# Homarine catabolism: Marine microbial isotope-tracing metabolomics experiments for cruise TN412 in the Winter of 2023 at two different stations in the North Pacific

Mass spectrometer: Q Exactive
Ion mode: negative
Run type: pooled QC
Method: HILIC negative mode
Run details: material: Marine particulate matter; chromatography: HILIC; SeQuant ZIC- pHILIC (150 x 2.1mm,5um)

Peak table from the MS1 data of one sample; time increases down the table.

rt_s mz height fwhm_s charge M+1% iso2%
1264 147.030 1.1e5 30 - - -
1264 117.045 1.0e5 20 - - -
1264 203.093 9.1e4 19 - - -
1264 200.094 8.8e4 30 - - -
1264 196.062 8.1e4 31 - - -
1264 225.089 8.0e4 20 - - -
1264 165.041 7.3e4 22 - - -
1264 211.073 7.3e4 19 - - -
1264 229.084 6.7e4 38 - - -
1264 192.077 5.7e4 21 - - -
1264 170.047 5.4e4 35 - - -
1264 88.003 5.1e4 24 - - -
1264 206.068 4.9e4 29 - - -
1264 246.100 4.7e4 13 - - -
1264 122.024 4.7e4 34 - - -
1264 163.070 4.2e4 15 - - -
1265 79.029 1.4e5 28 - - -
1265 151.062 1.3e5 12 - - -
1265 115.014 9.9e4 14 - - -
1265 61.036 6.5e4 63 - - -
1265 64.005 5.6e4 6 - - -
1265 109.003 5.6e4 23 - - -
1265 139.062 4.8e4 27 - - -
1265 244.084 4.6e4 20 - - -
1265 124.014 4.4e4 13 - - -
1265 82.048 4.3e4 14 - - -
1265 93.019 4.3e4 32 - - -
1266 203.929 7.0e4 11 - - -
1266 173.977 5.5e4 11 - - -
1266 189.041 5.2e4 18 - - -
1267 78.918 5.8e4 36 - - -
1268 61.115 1.7e5 18 - - -
1268 129.045 4.3e4 45 - - -
1269 123.030 6.6e4 53 - - -
1269 160.070 6.4e4 18 - - -
1269 144.020 4.7e4 42 - - -
1269 64.018 4.4e4 25 - - -
1270 107.037 7.2e4 12 - - -
1273 245.914 4.5e4 17 - - -
1274 257.922 5.4e4 17 - - -
